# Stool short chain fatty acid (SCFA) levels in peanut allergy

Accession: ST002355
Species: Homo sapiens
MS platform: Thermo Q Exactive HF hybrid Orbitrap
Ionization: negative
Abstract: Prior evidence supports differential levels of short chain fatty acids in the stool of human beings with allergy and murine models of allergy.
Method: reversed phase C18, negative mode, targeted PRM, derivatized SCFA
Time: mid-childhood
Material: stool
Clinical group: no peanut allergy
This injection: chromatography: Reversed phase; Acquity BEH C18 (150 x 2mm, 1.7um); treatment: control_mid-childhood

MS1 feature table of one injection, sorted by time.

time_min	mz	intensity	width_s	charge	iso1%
8.81	181.0859	6.5e3	11	-	-
8.81	345.1701	8.7e3	5	-	-
8.81	216.8979	8.0e3	6	-	-
8.81	279.9542	6.9e3	4	-	-
8.82	273.1341	8.4e3	46	-	-
8.82	433.8363	5.9e3	9	-	-
8.82	491.1838	1.5e4	3	-	-
8.82	267.8725	1.4e4	3	-	-
8.82	271.1548	1.0e4	6	-	-
8.82	282.9493	6.9e3	3	-	-
8.82	233.9659	9.1e3	2	-	-
8.82	182.9876	6.7e3	17	-	-
8.82	229.1439	6.2e3	7	-	-
8.83	173.1173	8.5e3	33	-	-
8.83	288.9142	7.5e3	8	-	-
8.83	275.9057	6.8e3	33	-	-
8.84	349.1087	1.2e4	5	-	-
8.84	425.1249	1.5e4	12	-	-
8.85	416.2287	9.8e3	3	-	-
8.85	393.8933	5.9e3	6	-	-
8.85	170.9843	9.9e3	61	-	-
8.85	288.8583	5.9e3	3	-	-
8.86	291.8833	1.4e4	61	-	-
8.86	307.1183	6.9e3	4	-	-
8.86	352.9117	7.1e3	25	-	-
8.86	359.1333	7.1e3	6	-	-
8.86	385.1323	6.7e3	7	-	-
8.86	267.8864	6.5e3	3	-	-
8.86	154.9893	5.8e3	10	-	-
8.86	314.9236	7.2e3	11	-	-
8.86	371.1893	6.4e3	4	-	-
8.86	189.0759	6.4e3	6	-	-
8.87	330.8987	1.6e4	61	-	-
8.87	227.1282	1.2e4	13	-	-
8.87	215.0666	6.6e3	9	-	-
8.87	387.8757	6.4e3	8	-	-
8.87	166.0134	6.1e3	2	-	-
8.87	312.9349	7.8e3	27	-	-
8.87	178.8143	6.4e3	7	-	-
8.87	329.1228	6.1e3	5	-	-
8.87	430.9278	5.9e3	8	-	-
8.88	174.9963	1.6e4	11	-	-
8.88	344.1250	9.2e3	13	-	-
8.88	369.1736	7.2e3	6	-	-
8.88	234.1575	6.8e3	11	-	-
8.88	427.1104	5.9e3	8	-	-
8.89	196.9210	8.5e3	60	-	-
8.89	159.1015	1.9e4	14	-	-
8.90	181.0155	1.0e4	11	-	-
8.90	235.9900	8.3e3	14	-	-
8.90	365.8884	7.6e3	4	-	-
8.90	249.9341	6.9e3	30	-	-
8.90	183.9135	5.9e3	4	-	-
8.90	259.9089	6.7e3	13	-	-
8.90	198.9217	6.7e3	13	-	-
8.90	295.8813	6.6e3	19	-	-
8.90	309.8560	6.3e3	17	-	-
8.90	168.0291	5.8e3	8	-	-
8.91	167.8356	9.6e3	58	-	-
8.91	162.0185	8.0e3	20	-	-
8.91	214.1068	6.8e3	13	-	-
8.92	381.1349	2.4e4	7	-	-
8.92	377.2176	7.6e3	10	-	-
8.92	449.1224	6.0e3	4	-	-
8.92	297.0798	5.9e3	21	-	-
8.92	437.8480	7.2e3	23	-	-
8.92	387.1480	6.4e3	4	-	-
8.93	257.1754	9.8e3	6	-	-
8.93	196.8940	6.6e3	5	-	-
8.93	337.8886	6.2e3	6	-	-
8.93	464.1165	1.0e4	3	-	-
8.93	437.0974	8.3e3	2	-	-
8.93	214.0179	7.7e3	23	-	-
8.93	202.9601	6.8e3	23	-	-
8.93	427.1105	6.6e3	7	-	-
8.93	162.8379	6.6e3	7	-	-
8.93	203.0554	6.1e3	6	-	-
8.93	166.0134	5.9e3	18	-	-
8.94	314.1684	7.0e3	12	-	-
8.94	153.8674	6.9e3	18	-	-
8.94	163.9402	6.7e3	4	-	-
8.94	458.8612	6.2e3	3	-	-
8.94	345.8638	6.2e3	6	-	-
8.94	180.9302	6.0e3	2	-	-
8.95	174.9153	6.7e3	2	-	-
8.95	361.2017	9.5e3	3	-	-
8.95	459.8839	6.4e3	5	-	-
8.95	425.1612	1.7e4	7	-	-
8.95	313.8802	6.0e3	4	-	-
8.97	305.0979	1.4e4	4	-	-
8.97	180.0292	1.2e4	16	-	-
8.97	439.1403	1.2e4	10	-	-
8.97	352.9117	6.3e3	10	-	-
8.97	198.0784	5.8e3	2	-	-
8.97	371.1166	1.9e4	4	-	-
8.97	299.0808	6.0e3	2	-	-
8.97	176.0997	9.5e3	3	-	-
8.98	285.1340	7.0e3	13	-	-
8.98	218.9696	6.4e3	9	-	-
8.98	222.9055	6.2e3	26	-	-
8.99	174.9139	1.6e4	8	-	-
8.99	365.8884	7.9e3	3	-	-
8.99	235.8614	7.9e3	17	-	-
8.99	371.1893	7.6e3	9	-	-
8.99	187.0602	6.6e3	10	-	-
8.99	259.1183	5.9e3	10	-	-
8.99	372.1563	2.3e4	18	-	-
8.99	279.9542	6.4e3	7	-	-
8.99	170.8322	6.2e3	18	-	-
8.99	252.8829	5.9e3	5	-	-
8.99	225.9150	5.9e3	13	-	-
8.99	237.8970	5.8e3	5	-	-
9.00	259.1547	1.2e4	5	-	-
9.00	373.1323	8.5e3	6	-	-
9.00	273.1704	8.4e3	6	-	-
9.00	324.9421	6.0e3	13	-	-
9.00	200.1283	6.0e3	9	-	-
9.00	369.1737	7.7e3	12	-	-
9.00	320.8706	6.1e3	16	-	-
9.01	382.8610	5.8e3	2	-	-
9.01	244.8970	6.3e3	5	-	-
9.02	268.0758	1.8e4	3	-	-
9.02	385.1323	6.9e3	12	-	-
9.02	287.1497	6.0e3	14	-	-
9.02	343.1382	1.1e4	5	-	-
9.02	331.0715	6.2e3	2	-	-
9.03	154.9893	6.7e3	9	-	-
9.03	274.9599	6.2e3	3	-	-
9.03	409.1298	2.3e4	5	-	-
9.04	224.9121	6.1e3	13	-	-
9.04	477.1173	7.3e3	3	-	-
9.04	268.8681	6.0e3	4	-	-
9.04	164.0454	5.8e3	4	-	-
9.04	339.1629	2.1e4	40	-	-
9.05	174.9151	9.6e3	2	-	-
9.05	365.8884	8.0e3	2	-	-
9.05	174.9963	1.5e4	6	-	-
9.05	171.1016	6.6e3	6	-	-
9.06	387.1056	9.7e3	3	-	-
9.06	312.0989	9.1e3	5	-	-
9.06	162.0185	8.2e3	2	-	-
9.06	420.8407	1.1e4	61	-	-
9.06	237.9555	7.2e3	8	-	-
9.06	314.9235	7.0e3	12	-	-
9.06	271.0643	6.0e3	2	-	-
9.06	213.1125	5.9e3	9	-	-
9.07	349.1087	6.6e3	2	-	-
9.07	328.1301	8.0e3	7	-	-
9.08	259.1183	6.5e3	4	-	-
9.08	197.9222	7.9e3	29	-	-
9.08	233.9463	6.6e3	19	-	-
9.08	203.0555	6.2e3	7	-	-
9.09	382.8609	6.6e3	8	-	-
9.09	425.1613	1.8e4	5	-	-
9.09	401.1211	1.7e4	3	-	-
9.09	443.8649	1.4e4	78	-	-
9.09	470.1422	7.6e3	2	-	-
9.09	219.9494	6.6e3	14	-	-
9.10	325.8616	1.2e4	9	-	-
9.10	181.9309	6.8e3	8	-	-
9.10	165.9295	6.7e3	13	-	-
9.10	387.8758	6.4e3	12	-	-
9.10	225.9150	6.1e3	3	-	-
9.10	417.2128	5.9e3	3	-	-
9.10	236.8868	5.8e3	6	-	-
9.10	344.9785	8.1e3	8	-	-
9.10	373.9046	6.1e3	6	-	-
9.11	442.1478	7.1e3	2	-	-
9.11	254.9052	6.1e3	7	-	-
9.11	369.1268	6.1e3	4	-	-
9.11	307.9222	5.8e3	5	-	-
9.12	271.1548	6.9e3	13	-	-
9.12	187.0602	6.3e3	8	-	-
9.12	234.1575	6.0e3	8	-	-
9.12	393.8933	5.9e3	4	-	-
9.12	174.9135	1.5e4	7	-	-
9.12	283.1336	1.2e4	3	-	-
9.13	387.1480	6.6e3	12	-	-
9.13	268.8681	6.2e3	8	-	-
9.13	295.1005	5.9e3	4	-	-
9.13	151.0388	1.8e4	20	-	-
9.13	231.0868	6.6e3	4	-	-
9.13	280.9378	6.6e3	2	-	-
9.13	430.9278	6.5e3	14	-	-
9.13	243.1474	6.3e3	2	-	-
9.13	185.1173	5.9e3	4	-	-
9.14	199.8988	1.3e4	30	-	-
9.14	393.0987	9.2e3	5	-	-
9.14	322.8926	6.0e3	5	-	-
9.14	222.0513	1.5e4	3	-	-
9.14	449.1224	6.5e3	5	-	-
9.14	285.1340	6.4e3	4	-	-
9.15	294.9847	1.1e4	60	-	-
9.15	323.1682	6.3e3	9	-	-
9.15	377.8666	6.2e3	4	-	-
9.15	261.8505	1.6e4	61	-	-
9.15	191.0704	6.4e3	5	-	-
9.16	451.1133	1.3e4	2	-	-
9.16	478.1323	1.2e4	2	-	-
9.16	242.8744	1.2e4	5	-	-
9.16	315.1436	1.1e4	12	-	-
9.16	254.9051	6.5e3	3	-	-
9.16	379.1193	1.7e4	5	-	-
9.16	339.1444	7.7e3	5	-	-
9.16	243.9556	7.2e3	2	-	-
9.16	342.8724	5.9e3	4	-	-
9.17	160.9142	1.3e4	19	-	-
9.17	232.9312	9.3e3	60	-	-
9.17	174.0010	7.5e3	5	-	-
9.17	200.1283	6.4e3	9	-	-
9.17	292.8701	1.1e4	60	-	-
9.17	315.8329	6.2e3	5	-	-
9.17	201.0760	6.2e3	5	-	-
9.17	371.1894	5.9e3	4	-	-
9.18	432.8647	9.8e3	60	-	-
9.18	152.0341	9.5e3	6	-	-
9.18	255.1234	8.6e3	10	-	-
9.18	237.1007	7.9e3	3	-	-
9.18	239.9345	7.5e3	12	-	-
9.18	178.8143	7.0e3	4	-	-
9.18	447.1067	6.8e3	3	-	-
9.18	183.9135	5.9e3	4	-	-
9.18	356.1252	8.3e3	4	-	-
9.18	175.0601	6.1e3	3	-	-
9.19	224.9120	6.4e3	5	-	-
9.19	329.1601	6.5e3	4	-	-
9.20	339.1266	2.1e4	13	-	-
9.20	411.8543	6.3e3	8	-	-
9.20	286.9694	6.1e3	2	-	-
9.20	174.9960	1.7e4	12	-	-
9.20	215.0666	5.9e3	2	-	-
9.21	160.9343	1.5e4	51	-	-
9.21	224.9207	1.5e4	2	-	-
9.21	362.8741	9.7e3	15	-	-
9.21	447.1431	8.9e3	29	-	-
9.22	299.1317	1.3e4	2	-	-
9.22	187.8726	9.1e3	61	-	-
9.22	154.9893	9.0e3	8	-	-
9.22	187.9409	6.2e3	8	-	-
9.22	229.1440	5.9e3	2	-	-
9.22	209.0845	1.5e4	7	-	-
9.23	335.1472	2.2e4	3	-	-
9.23	196.9460	1.9e4	6	-	-
9.24	283.2185	2.1e4	3	-	-
9.24	345.0850	2.1e4	4	-	-
9.25	229.1648	2.4e4	4	-	-
9.25	292.9086	2.1e4	3	-	-
9.25	283.0490	2.1e4	4	-	-
9.25	339.0525	1.7e4	5	-	-
9.25	180.9292	1.6e4	9	-	-
9.25	333.1763	1.6e4	4	-	-
9.25	181.0154	1.2e4	18	-	-
9.26	342.1306	2.1e4	5	-	-
9.26	174.9139	2.0e4	7	-	-
9.26	358.1467	2.4e4	2	-	-
9.26	327.0842	2.3e4	6	-	-
9.26	362.0896	2.3e4	4	-	-
9.26	297.1162	2.2e4	5	-	-
9.26	421.0803	1.9e4	3	-	-
9.26	224.9986	1.9e4	11	-	-
9.26	213.0218	1.6e4	6	-	-
9.28	288.9529	2.3e4	2	-	-
9.28	457.0636	2.1e4	5	-	-
9.28	289.1532	2.2e4	2	-	-
9.28	232.9313	1.5e4	2	-	-
9.28	346.0460	1.4e4	3	-	-
9.28	385.1323	1.4e4	2	-	-
9.29	282.1342	2.1e4	1	-	-
9.29	291.8833	1.2e4	9	-	-
9.29	176.8830	1.8e4	13	-	-
9.29	364.8772	1.5e4	14	-	-
9.29	150.9816	1.4e4	13	-	-
9.29	379.2333	1.1e4	9	-	-
9.29	328.8939	1.0e4	12	-	-
9.29	311.0955	1.0e4	10	-	-
9.29	385.8794	1.0e4	12	-	-
9.29	352.9116	9.1e3	6	-	-
9.29	201.1487	8.8e3	3	-	-
9.29	377.8664	8.4e3	3	-	-
9.29	426.8476	8.2e3	12	-	-
9.29	398.8861	8.1e3	12	-	-
9.29	322.8923	6.9e3	2	-	-
9.29	282.9498	6.5e3	3	-	-
9.30	249.9043	1.4e4	13	-	-
9.30	160.9142	1.3e4	14	-	-
9.30	252.9961	1.3e4	12	-	-
9.30	315.1436	1.2e4	9	-	-
9.30	282.9360	1.1e4	11	-	-
9.30	356.9236	1.1e4	13	-	-
9.30	449.1223	1.0e4	4	-	-
9.30	171.1016	8.6e3	4	-	-
9.30	235.8621	8.1e3	5	-	-
9.30	392.8693	7.3e3	4	-	-
9.30	162.8923	7.1e3	4	-	-
9.31	222.8852	1.6e4	12	-	-
9.31	208.0607	1.2e4	13	-	-
9.31	292.9085	1.1e4	12	-	-
9.31	389.8912	8.7e3	11	-	-
9.31	230.8993	2.2e4	14	-	-
9.31	243.1233	1.2e4	12	-	-
9.31	344.1250	9.8e3	9	-	-
9.32	162.9113	1.0e4	12	-	-
9.32	199.9388	7.5e3	1	-	-
9.32	181.9308	6.7e3	1	-	-
9.32	227.1282	7.6e3	4	-	-
9.32	244.9849	6.4e3	3	-	-
9.32	411.8542	5.9e3	2	-	-
9.33	361.2017	1.4e4	4	-	-
9.33	237.1007	9.6e3	3	-	-
9.33	282.1091	8.8e3	2	-	-
9.33	247.8896	7.4e3	7	-	-
9.33	225.9150	6.8e3	9	-	-
9.33	263.8889	6.6e3	2	-	-
9.33	293.8844	1.7e4	12	-	-
9.33	361.1290	1.1e4	3	-	-
9.33	224.8823	1.1e4	12	-	-
9.33	190.9463	9.3e3	11	-	-
9.33	265.0302	7.5e3	7	-	-
9.33	275.9057	6.1e3	9	-	-
9.34	383.1108	1.7e4	2	-	-
9.34	339.1266	1.7e4	9	-	-
9.34	257.1026	1.3e4	12	-	-
9.34	317.8917	1.2e4	12	-	-
9.34	325.8616	1.0e4	12	-	-
9.34	332.9944	7.8e3	2	-	-
9.34	369.1268	7.1e3	6	-	-
9.34	228.0952	6.4e3	4	-	-
9.34	269.1391	6.2e3	3	-	-
9.34	433.8703	1.6e4	11	-	-
9.34	165.8932	1.1e4	12	-	-
9.34	458.8610	7.6e3	2	-	-
9.34	254.9052	7.2e3	9	-	-
9.34	411.8931	5.8e3	7	-	-
9.34	273.1704	1.9e4	3	-	-
9.34	329.8380	9.3e3	11	-	-
9.34	312.9347	6.3e3	1	-	-
9.34	362.9021	5.9e3	7	-	-
9.34	181.9366	5.9e3	2	-	-
9.35	359.8706	1.2e4	12	-	-
9.35	247.9231	1.1e4	11	-	-
9.35	174.9150	1.1e4	2	-	-
9.35	253.9545	9.5e3	12	-	-
9.35	293.1367	9.1e3	2	-	-
9.35	221.9021	7.4e3	10	-	-
9.35	159.9807	7.4e3	12	-	-
9.35	437.8480	7.3e3	5	-	-
9.35	335.1474	7.0e3	1	-	-
9.35	249.9341	6.2e3	4	-	-
9.35	319.8887	6.0e3	2	-	-
9.35	424.9110	5.9e3	5	-	-
9.35	271.1548	1.7e4	4	-	-
9.35	168.0291	1.4e4	12	-	-
9.35	255.1234	9.0e3	11	-	-
9.35	231.0868	6.5e3	2	-	-
9.35	329.1600	5.8e3	3	-	-
9.36	235.9896	7.9e3	12	-	-
9.36	167.8356	7.9e3	9	-	-
9.36	197.9222	6.9e3	6	-	-
9.36	459.8838	5.8e3	4	-	-
9.36	217.9274	1.5e4	3	-	-
9.36	255.8215	1.3e4	12	-	-
9.36	438.8735	9.7e3	13	-	-
9.36	261.8919	8.8e3	11	-	-
9.36	287.1497	5.9e3	3	-	-
9.37	182.8990	1.6e4	76	-	-
9.37	215.9294	1.5e4	3	-	-
9.37	169.8327	7.1e3	8	-	-
9.38	265.8895	2.0e4	13	-	-
9.38	344.1614	1.2e4	9	-	-
9.38	174.0010	6.4e3	8	-	-
9.38	309.8791	1.2e4	10	-	-
9.38	318.8744	1.1e4	12	-	-
9.38	324.8818	1.0e4	12	-	-
9.38	203.0555	8.5e3	8	-	-
9.38	316.9055	7.9e3	11	-	-
9.38	369.1736	6.9e3	10	-	-
9.38	342.1457	6.8e3	9	-	-
9.38	196.9430	8.1e3	13	-	-
9.38	386.8618	7.5e3	5	-	-
9.38	282.9493	6.0e3	3	-	-
9.39	215.0091	2.0e4	2	-	-
9.39	209.8329	1.6e4	11	-	-
9.39	242.8742	1.3e4	12	-	-
9.39	218.9336	8.3e3	12	-	-
9.39	286.9078	8.0e3	11	-	-
9.39	252.8828	7.6e3	5	-	-
9.39	411.1091	7.5e3	3	-	-
9.39	181.9309	6.8e3	9	-	-
9.39	392.8692	6.3e3	6	-	-
9.39	187.0602	5.9e3	3	-	-
9.39	343.8666	1.4e4	13	-	-
9.39	477.0100	9.8e3	2	-	-
9.39	187.8726	6.4e3	10	-	-
9.40	420.8407	1.2e4	12	-	-
9.40	191.0268	7.4e3	2	-	-
9.40	429.0560	6.1e3	2	-	-
9.40	286.9694	6.0e3	5	-	-
9.40	332.0764	1.8e4	3	-	-
9.40	321.9034	1.1e4	12	-	-
9.40	435.0432	1.1e4	3	-	-
